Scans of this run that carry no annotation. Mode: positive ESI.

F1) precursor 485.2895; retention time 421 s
133.098	100
149.100	34
149.078	20
133.039	19
261.212	18
150.106	17
274.937	17
335.052	14
325.104	14
134.102	14
283.161	13
153.085	13
241.853	13
185.135	11
483.371	11
341.297	10
418.066	9
308.751	8
193.061	7
236.128	7
409.228	6

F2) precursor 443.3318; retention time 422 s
443.336	100
184.072	16
252.068	12
323.254	10
217.012	10
356.910	9
256.019	7
315.219	7
213.005	6
372.042	6
320.981	6
279.206	5
311.131	5
417.746	5
282.194	5
232.894	4

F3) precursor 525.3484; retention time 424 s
525.352	100
115.077	10
400.847	10
184.075	9
235.008	9
294.170	9
327.011	9
523.247	8
226.945	7
104.107	6
329.071	6
409.050	6
458.030	6
318.056	5
395.202	5
489.152	5
341.319	5
314.199	5
440.864	5
224.056	5
449.974	5
510.406	5
505.321	4
514.766	4
377.221	4
390.972	4
522.340	4
449.293	3

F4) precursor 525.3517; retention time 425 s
525.348	100
471.132	19
327.220	16
505.342	15
406.230	15
95.085	15
292.221	15
274.914	13
437.271	13
331.206	13
448.288	12
268.854	12
434.988	11
186.022	11
432.994	11
341.296	10
234.149	8
523.315	7
501.513	6
465.322	5
447.279	4

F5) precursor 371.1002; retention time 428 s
285.006	100
266.999	66
267.997	40
299.058	38
268.974	27
287.004	23
265.012	21
283.033	21
368.392	18
287.035	17
281.048	16
300.064	15
248.981	14
197.198	14
269.948	14
115.999	12
355.231	12
282.956	12
216.889	12
225.151	11
265.037	11
266.952	11
352.316	11
286.001	10
151.025	10
268.057	9
266.020	8
269.045	7

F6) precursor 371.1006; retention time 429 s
285.007	100
267.003	42
250.970	25
286.009	23
267.990	21
299.064	20
154.021	18
141.941	18
269.968	18
317.085	16
268.983	15
301.072	14
281.060	13
279.975	12
313.904	12
355.065	12
149.044	11
282.048	11
303.021	10
356.070	9
369.260	9
300.013	9
357.065	9
283.047	8

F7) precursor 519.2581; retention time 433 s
519.257	100
136.070	21
307.105	18
291.085	16
122.980	15
477.246	14
208.890	13
170.994	12
246.983	11
352.056	10
364.178	9
363.175	9
367.166	9
169.034	9
436.985	8
420.227	8
517.331	6
143.011	6
413.026	6
502.319	5

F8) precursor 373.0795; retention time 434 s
285.012	100
267.002	42
355.067	40
268.972	23
229.924	16
197.057	15
356.073	15
284.962	15
285.998	14
265.011	13
159.064	13
226.044	13
247.936	12
287.115	12
210.921	12
252.991	11
147.052	11
149.044	11
208.041	10
299.043	10
371.323	8
167.051	7
287.005	6
278.970	5

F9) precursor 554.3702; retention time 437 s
554.373	100
117.095	11
505.276	8
464.257	8
273.163	8
143.085	7
381.197	6
497.298	6
551.522	6
297.090	6
300.125	6
475.377	6
331.219	6
332.228	5
388.138	5
457.279	5
552.608	5
466.920	4
372.170	4
509.399	4
372.756	4
496.260	4
372.311	3
283.102	3
327.199	3
498.281	3

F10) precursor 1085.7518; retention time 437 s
1085.761	100
370.748	22
774.396	21
319.121	16
983.019	14
649.581	14
140.063	13
319.150	13
417.006	13
615.366	13
816.488	13
341.880	12
667.416	11
797.137	11
625.068	11
651.059	10
745.960	10
471.223	10
702.988	10
147.001	10
909.559	9
960.812	9
269.870	9
385.231	8
1071.180	8
575.026	7
905.387	7
709.354	7

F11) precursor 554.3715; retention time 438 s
554.374	100
331.209	10
102.094	9
267.001	9
104.101	9
201.028	8
460.845	8
229.896	8
427.196	8
316.228	8
295.216	7
472.971	7
225.037	7
379.160	7
419.248	6
192.839	6
340.313	5
552.243	5
371.228	5
495.285	5
281.759	4
209.123	3
319.002	3

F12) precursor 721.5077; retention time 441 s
721.515	100
382.925	14
441.246	14
393.225	14
695.946	13
144.103	11
419.430	11
267.075	11
133.097	10
237.016	10
415.741	10
552.389	10
245.131	9
661.252	9
199.992	9
504.285	8
719.411	8
184.074	8
198.860	8
419.165	8
686.085	8
186.950	7
604.388	7
636.383	7
398.062	7
423.979	7
252.903	6
686.258	6

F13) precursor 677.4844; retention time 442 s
677.479	100
360.253	30
184.074	16
129.079	14
363.291	14
124.117	12
148.008	11
551.298	10
447.261	10
158.904	10
418.226	9
534.969	9
572.526	8
513.234	8
359.257	8
541.315	7
501.127	6
545.286	6
441.223	5
477.394	4
671.841	4
240.134	4

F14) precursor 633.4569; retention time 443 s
633.450	100
517.392	6
317.108	5
283.037	5
141.162	5
532.434	5
265.083	5
224.061	5
410.267	5
631.447	4
246.106	4
280.273	4
301.056	4
336.163	4
191.179	4
321.279	4
325.122	3
240.091	3
493.393	3
448.257	3
585.446	3
299.052	3
630.962	3
261.257	2
594.913	2

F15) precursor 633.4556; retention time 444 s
633.458	100
495.404	15
291.134	14
223.064	13
360.248	12
631.408	12
224.059	12
165.169	11
514.407	11
476.215	10
261.254	10
336.227	9
462.990	9
220.087	9
359.239	9
517.316	9
192.884	8
335.199	8
198.971	8
317.173	7
514.865	6
630.393	5

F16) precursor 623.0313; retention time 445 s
623.029	100
540.005	97
558.016	37
477.989	33
393.968	23
455.990	23
475.994	21
415.973	19
413.974	16
541.008	14
331.953	14
351.956	13
309.948	8
289.942	6
457.982	6
291.938	5
269.936	5
478.988	5
353.950	5
395.961	4
559.022	4
274.932	4
373.964	4
329.953	4
287.945	4
267.939	4
411.972	4
292.919	4

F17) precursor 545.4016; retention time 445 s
545.403	100
543.374	8
457.217	6
444.967	5
303.032	5
345.236	5
144.029	4
322.120	4
438.899	4
391.965	3
210.118	3
224.786	3
527.457	3
343.211	3
191.007	3
488.132	3
494.005	2
353.891	2
371.219	2

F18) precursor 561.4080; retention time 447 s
559.380	100
117.087	85
99.080	70
157.121	51
233.174	49
175.134	49
359.256	35
115.075	29
371.224	28
107.089	24
445.285	23
108.089	22
559.518	22
169.107	22
118.094	21
97.063	21
176.066	20
383.255	20
310.229	20
244.214	19
445.147	19
269.119	18
131.089	18
176.134	18
219.180	18
335.160	17
305.247	17
179.077	17

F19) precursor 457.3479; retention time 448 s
457.348	100
177.167	5
181.105	5
325.127	4
355.217	4
393.821	4
337.194	3

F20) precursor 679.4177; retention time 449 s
679.416	100
403.281	13
124.997	12
184.069	12
622.039	12
516.266	11
604.777	11
593.013	10
543.265	9
620.373	8
401.209	7
451.261	7
144.984	7
324.915	7
136.971	7
473.243	6
554.453	6
573.443	5

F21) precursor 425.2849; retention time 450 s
425.286	100
169.033	15
157.008	14
171.144	13
342.345	10
290.134	9
189.014	9
285.122	8
175.165	8
338.772	8
423.235	8
385.211	8
333.122	7
423.138	7
278.810	7
407.348	7
325.318	7
404.244	7
312.947	6
105.985	6
312.297	6
163.861	6

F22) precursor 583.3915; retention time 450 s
583.393	100
558.017	12
489.358	10
447.297	8
389.249	7
117.084	6
392.216	6
414.250	6
448.290	6
167.148	6
197.115	5
406.977	5
526.361	5
232.124	5
296.199	5
330.279	5
234.171	4
115.074	4
250.807	4
313.201	4
483.391	4
527.210	4
440.941	3
478.144	3
483.477	3
505.313	3
478.199	3
563.374	3

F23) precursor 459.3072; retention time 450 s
459.311	100
325.265	11
457.347	7
418.261	5
442.328	5

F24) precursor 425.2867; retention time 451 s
425.285	100
395.349	16
261.261	16
423.132	15
179.147	13
365.185	12
219.101	10
315.111	10
308.940	9
215.018	9
423.204	7
387.025	7
302.938	6
277.808	5

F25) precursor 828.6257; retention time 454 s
184.069	100
316.284	17
240.145	15
184.147	13
198.048	12
499.089	12
577.411	11
262.188	10
740.536	10
824.593	10
448.725	10
329.156	9
357.070	9
612.999	9
683.548	9
239.087	9
414.968	9
559.902	8
390.138	8
374.206	8
644.929	8
590.366	8
243.091	8
325.926	7
825.555	7
826.500	7
796.346	7
794.601	7

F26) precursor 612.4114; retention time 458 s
612.415	100
175.126	13
193.080	13
446.270	12
309.863	10
413.279	10
316.104	10
253.179	10
487.324	9
542.350	9
308.089	9
367.266	9
459.896	9
497.273	8
479.895	8
228.081	8
284.264	8
395.089	7
460.890	7
547.050	6
572.393	4

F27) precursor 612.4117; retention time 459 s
612.418	100
234.174	9
273.181	9
417.231	8
249.157	8
175.133	8
455.915	7
295.992	7
331.257	7
445.279	7
565.019	7
500.874	6
322.158	6
258.821	5
299.863	5
374.281	5
358.139	5
576.259	5
610.691	4
355.231	4
532.998	3
443.259	3

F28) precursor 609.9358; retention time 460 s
125.120	100
530.971	93
117.089	68
225.104	67
231.159	61
548.342	61
449.278	60
313.198	58
302.136	56
607.348	55
430.294	54
360.070	53
569.045	53
412.085	52
537.387	52
445.280	51
234.222	49
255.079	49
469.311	46
505.339	40
387.233	33
309.879	33
469.432	32
451.485	22
607.095	21

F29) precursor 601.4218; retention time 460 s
389.249	100
563.371	48
447.287	33
331.211	26
175.135	25
387.248	22
117.087	21
505.323	20
255.148	20
244.159	20
157.120	18
371.243	18
177.119	17
164.911	17
429.272	17
541.310	15
488.423	15
258.813	15
517.346	15
313.197	14
157.079	14
599.427	14
209.049	14
329.240	12
598.379	12
408.992	12
564.256	12
427.230	12

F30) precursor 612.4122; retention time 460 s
612.411	100
424.267	5
493.385	5
273.204	4
610.761	4
353.072	3
218.976	3
463.226	3
258.125	3
389.230	3
235.132	2
317.246	2
474.708	2
340.317	2
603.399	2
609.347	2
470.923	2
474.984	2
594.331	2
563.630	1

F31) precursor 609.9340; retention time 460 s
184.076	100
483.369	98
339.283	94
505.320	93
486.091	92
233.172	88
228.191	81
313.201	77
331.215	75
463.274	74
607.902	74
606.654	70
347.194	68
437.234	68
258.816	65
564.133	64
307.132	63
503.675	63
389.243	61
427.947	61
527.793	61
569.004	61
447.288	58
606.454	58
371.235	57
298.851	54
563.373	51
431.194	44

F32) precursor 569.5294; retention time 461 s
569.534	100
551.523	25
313.288	13
131.087	11
552.527	10
567.380	10
139.150	9
286.245	9
137.134	9
95.079	8
184.118	8
221.229	8
117.036	8
522.275	8
253.241	8
437.099	7
184.072	7
401.805	7
294.194	7
331.294	7
153.157	7
286.267	7
112.107	6
315.174	6
510.295	6
485.330	6
507.317	6
317.250	6

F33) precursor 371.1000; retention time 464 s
285.009	100
266.998	93
299.062	37
268.001	23
281.052	18
286.009	18
268.980	16
250.966	11
167.057	10
355.064	9
283.031	9
269.979	8
356.076	8
266.023	8
300.065	7
147.065	7
225.041	6
270.974	6
301.065	6
303.021	6
282.052	5
265.024	5
357.063	4
287.012	4
304.028	4
251.964	4
339.029	3
323.004	3

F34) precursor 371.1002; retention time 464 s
285.008	100
266.998	74
299.058	33
281.049	30
267.997	28
286.009	19
268.980	17
287.011	14
149.044	13
250.972	13
300.058	12
283.032	11
303.018	10
282.046	9
265.023	8
225.042	6
207.029	6
301.057	5
356.066	5
269.986	4
169.030	4
168.053	4
151.024	4
266.025	3
355.070	3
167.055	3
284.029	3
285.054	3

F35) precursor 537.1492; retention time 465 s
355.070	100
285.008	83
223.062	58
225.042	52
299.059	41
266.998	36
356.072	33
281.049	27
286.008	23
207.031	17
371.105	13
267.999	13
300.063	12
224.065	10
287.004	10
149.043	8
357.063	8
282.053	7
268.995	7
226.042	7
303.017	7
167.057	6
283.040	5
341.016	5
373.076	5
227.039	4
301.061	4
372.101	4

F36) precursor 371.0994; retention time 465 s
285.007	100
266.997	77
286.009	65
299.061	47
281.049	26
268.000	23
149.042	18
283.025	17
287.013	16
355.071	15
252.939	10
167.052	10
265.018	9
270.979	8
268.979	7
267.032	7
147.067	7
169.035	6
264.996	6
269.002	6
225.031	6
269.852	6
300.058	6
167.032	6
251.925	6
217.187	6
238.966	6
356.085	5

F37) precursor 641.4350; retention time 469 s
641.438	100
518.487	29
638.537	25
262.242	15
280.269	14
500.481	14
639.531	12
297.203	10
274.319	9
123.116	8
349.279	8
417.256	7
301.150	7
487.316	6
121.010	6
638.347	6
177.162	6
501.201	5
506.366	3
371.241	2

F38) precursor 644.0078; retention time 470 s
641.928	100
641.436	66
642.435	42
280.259	38
500.482	34
518.502	30
644.004	29
534.324	23
609.447	17
335.007	15
324.809	14
189.142	14
282.833	13
262.257	13
477.229	13
196.180	12
640.565	12
95.087	12
158.988	12
292.259	11
502.501	11
189.010	11
260.945	10
282.261	9
171.006	9
191.155	9
469.252	9
521.502	9

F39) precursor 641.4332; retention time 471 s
641.432	100
638.522	11
518.488	10
115.086	9
262.259	9
175.135	8
366.033	8
192.028	8
520.494	8
517.544	7
369.311	7
501.479	7
319.212	7
280.269	6
524.148	6
639.571	6
212.839	6
311.143	6
326.038	6
322.284	5
208.912	5
237.908	5
375.316	5
583.273	5
333.163	4
563.380	4
500.517	4
299.210	4

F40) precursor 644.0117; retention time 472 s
641.438	100
641.935	85
642.439	25
500.478	16
644.014	12
519.483	10
262.249	10
171.010	9
184.075	6
205.050	5
121.010	5
518.491	5
340.290	5
238.259	5
329.222	5
292.005	4
344.793	4
280.264	4
336.982	4
640.802	4
642.115	4
445.008	4
502.479	3
209.060	3
603.980	3
615.451	3
454.178	3
523.380	3

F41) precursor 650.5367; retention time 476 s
650.533	100
477.243	22
184.030	20
125.103	18
107.970	17
387.265	16
120.082	15
178.118	14
311.222	14
584.987	14
373.193	14
369.307	13
260.928	13
285.801	13
119.082	11
648.433	9
475.196	9
451.243	9
474.306	9
564.384	9
566.953	9
115.075	9
547.027	8
338.930	7
406.224	7
300.793	6
189.165	6

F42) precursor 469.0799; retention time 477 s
469.080	100
134.104	16
294.292	16
361.021	13
144.062	12
196.945	12
225.043	10
227.142	9
387.282	8
466.450	8
295.318	8
310.317	8
281.142	5

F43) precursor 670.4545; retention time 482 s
670.455	100
528.510	8
126.021	6
172.018	6
546.520	6
494.225	6
622.025	6
668.543	5
233.176	5
500.475	5
544.472	5
390.252	4
644.582	4
290.270	4
623.026	4
449.342	4
313.191	4
547.515	4
348.903	4
548.519	4
171.122	3
531.025	3
546.550	3
388.260	3
184.882	3
505.346	3
653.539	3
275.177	3

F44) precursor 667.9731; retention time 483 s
622.031	100
623.040	16
546.546	14
135.083	13
171.017	13
528.503	12
97.103	11
233.174	10
290.280	10
385.241	9
665.543	9
365.189	9
505.354	9
117.088	8
532.384	8
331.208	8
197.116	8
545.382	7
610.211	7
135.116	7
176.151	6
184.073	6
304.109	6
664.504	6
312.757	6
531.348	6
623.980	6
447.292	5

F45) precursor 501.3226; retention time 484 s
501.319	100
189.071	20
213.003	18
497.341	18
485.327	17
137.006	15
371.800	15
406.257	13
371.117	13
497.007	12
302.781	11
461.306	11
242.031	10
495.876	8
402.239	6
483.395	6

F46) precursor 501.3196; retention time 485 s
501.321	100
457.162	15
203.084	14
457.277	11
101.061	11
434.101	6
299.910	5
192.029	5
284.824	5
339.282	4

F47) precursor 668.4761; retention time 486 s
622.028	100
623.042	12
546.522	10
265.160	9
407.739	8
473.191	8
644.597	7
265.068	7
162.022	7
284.801	7
240.957	7
193.157	7
526.144	7
393.303	7
629.082	6
184.882	6
354.964	6
625.134	5
392.328	5
666.419	5
387.228	5
426.308	5
524.459	5
391.287	5
500.484	5
544.502	5
666.156	5
494.497	5

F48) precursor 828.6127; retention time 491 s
184.073	100
731.491	16
420.993	15
773.500	14
685.009	14
196.866	13
218.980	13
689.196	12
331.871	11
242.852	11
299.154	11
428.300	11
686.432	11
826.571	10
223.056	10
185.081	9
249.259	9
512.982	9
244.850	9
572.909	9
730.497	9
748.644	9
660.467	8
632.572	8
408.777	8
367.255	8
255.016	8
741.542	8

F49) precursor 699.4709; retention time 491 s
699.474	100
173.080	18
200.952	16
346.781	14
508.982	14
190.904	13
140.898	13
175.137	11
209.186	10
218.917	9
427.313	9
401.241	9
418.295	8
685.470	8
697.346	7
638.420	7
255.945	7
313.204	7
379.240	7
372.079	7
396.315	7
581.123	6
483.074	6
366.249	5
394.305	5
696.564	5
499.361	4

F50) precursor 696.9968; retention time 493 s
693.530	100
167.052	98
412.301	98
691.831	95
695.154	91
219.100	89
503.339	89
394.197	88
694.461	88
302.000	84
399.038	82
411.831	82
193.043	79
694.501	79
162.905	75
220.054	73
693.469	72
284.817	71
418.277	69
560.157	69
412.213	65
615.992	65
287.813	64
389.240	63
414.169	60
301.253	59
609.007	58
331.198	57

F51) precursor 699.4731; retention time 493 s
697.312	100
173.081	89
197.115	73
149.134	66
695.580	64
327.221	62
563.369	60
600.533	56
696.572	56
184.068	53
167.045	51
401.243	49
230.054	45
272.088	45
445.304	44
313.184	43
430.252	42
563.294	39
695.641	39
445.782	37
651.245	36
554.906	34
233.164	32
504.311	31
603.404	30
598.983	28
632.247	25
568.746	24

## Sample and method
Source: Oculina patagonica
Acquired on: maXis
Material: coral tissue
Treatment: V. mediterranei alone in membrane
Setting: 28 °C
Method: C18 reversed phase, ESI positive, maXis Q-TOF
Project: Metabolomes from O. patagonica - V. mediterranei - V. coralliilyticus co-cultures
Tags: Coral, vibrio, Coral bleaching
MassIVE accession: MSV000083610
